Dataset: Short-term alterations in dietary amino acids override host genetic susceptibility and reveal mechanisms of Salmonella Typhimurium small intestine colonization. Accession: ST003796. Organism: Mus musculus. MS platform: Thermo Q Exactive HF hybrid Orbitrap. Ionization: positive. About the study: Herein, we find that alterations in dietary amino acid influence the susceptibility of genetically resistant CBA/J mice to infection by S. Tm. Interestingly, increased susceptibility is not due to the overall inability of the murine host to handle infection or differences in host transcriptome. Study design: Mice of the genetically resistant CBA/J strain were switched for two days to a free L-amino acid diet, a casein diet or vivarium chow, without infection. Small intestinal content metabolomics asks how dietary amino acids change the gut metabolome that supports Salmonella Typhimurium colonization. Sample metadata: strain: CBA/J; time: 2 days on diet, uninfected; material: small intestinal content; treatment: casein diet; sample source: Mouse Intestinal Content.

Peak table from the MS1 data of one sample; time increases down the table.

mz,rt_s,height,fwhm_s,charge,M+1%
125.986,740,5.4e5,10,-,-
134.081,742,3.3e5,3,-,-
74.096,742,2.7e6,5,-,-
116.071,743,3.5e5,3,-,-
398.719,743,4.9e5,5,2,39
74.096,744,2.6e6,2,-,-
118.086,744,9.3e5,3,-,-
134.081,744,3.5e5,2,-,-
918.329,744,1.2e6,5,2,77
920.276,744,3.2e5,8,2,68
309.165,744,8.9e5,7,1,13
116.071,745,3.5e5,10,-,-
118.086,746,9.2e5,3,-,-
162.076,746,5.8e5,4,-,-
74.096,746,2.5e6,1,-,-
74.096,746,2.6e6,2,-,-
162.076,747,5.7e5,1,-,-
74.096,748,2.5e6,1,-,-
74.096,749,2.6e6,2,-,-
118.086,749,9.2e5,3,-,-
162.076,749,5.8e5,2,-,-
134.081,749,3.6e5,5,-,-
118.086,750,8.9e5,1,-,-
125.986,750,5.1e5,1,-,-
74.096,751,2.5e6,2,-,-
162.076,751,5.7e5,3,-,-
125.986,751,5.0e5,4,-,-
74.096,752,2.6e6,3,-,-
118.086,752,9.2e5,2,-,-
74.096,754,2.5e6,1,-,-
116.070,754,3.3e5,1,-,-
134.081,754,3.6e5,6,-,-
118.086,755,9.5e5,2,-,-
162.076,755,6.0e5,3,-,-
116.071,755,3.7e5,1,-,-
74.096,756,2.6e6,3,-,-
116.071,757,4.1e5,36,-,-
479.745,757,6.2e5,6,2,42
342.139,757,4.1e5,5,1,14
134.081,757,3.8e5,5,-,-
118.086,758,9.6e5,4,-,-
74.096,759,2.6e6,5,-,-
162.076,759,5.9e5,2,-,-
118.086,760,9.1e5,2,-,-
74.096,760,2.5e6,2,-,-
125.986,761,4.8e5,8,-,-
74.096,762,2.6e6,1,-,-
74.096,763,2.6e6,2,-,-
74.096,763,2.6e6,1,-,-
74.096,764,2.5e6,3,-,-
74.096,766,2.5e6,3,-,-
162.076,768,5.7e5,3,-,-
342.139,769,3.8e5,6,1,14
118.086,769,9.3e5,9,-,-
162.076,769,5.8e5,2,-,-
74.096,769,2.4e6,1,-,-
134.081,769,3.6e5,7,-,-
118.086,772,9.1e5,1,-,-
162.076,773,5.8e5,3,-,-
134.081,774,3.7e5,4,-,-
74.096,774,2.5e6,6,-,-
74.096,776,2.4e6,1,-,-
74.096,777,2.5e6,2,-,-
162.076,777,6.0e5,3,-,-
74.096,777,2.3e6,2,-,-
118.086,779,9.4e5,3,-,-
118.086,780,9.3e5,4,-,-
342.139,780,3.9e5,6,1,13
162.076,781,5.8e5,2,-,-
74.096,781,2.4e6,1,-,-
74.096,782,2.4e6,1,-,-
134.081,782,3.7e5,8,-,-
74.096,783,2.4e6,1,-,-
118.086,783,9.3e5,6,-,-
162.076,783,6.0e5,1,-,-
74.096,783,2.5e6,2,-,-
162.076,784,5.7e5,2,-,-
125.986,786,4.0e5,21,-,-
162.076,787,5.8e5,2,-,-
74.096,788,2.4e6,1,-,-
162.076,788,5.7e5,3,-,-
134.081,788,3.7e5,3,-,-
74.096,789,2.4e6,3,-,-
162.076,791,5.8e5,1,-,-
74.096,791,2.4e6,3,-,-
134.081,792,3.8e5,3,-,-
162.076,792,6.0e5,2,-,-
134.081,793,3.7e5,2,-,-
74.096,794,2.3e6,3,-,-
118.086,794,9.4e5,7,-,-
162.076,794,6.0e5,3,-,-
74.096,797,2.3e6,1,-,-
162.076,797,6.1e5,4,-,-
134.081,797,3.6e5,3,-,-
74.096,799,2.3e6,3,-,-
162.076,800,6.0e5,3,-,-
134.081,800,3.6e5,5,-,-
116.070,800,3.5e5,5,-,-
74.096,800,2.4e6,4,-,-
125.986,801,3.8e5,11,-,-
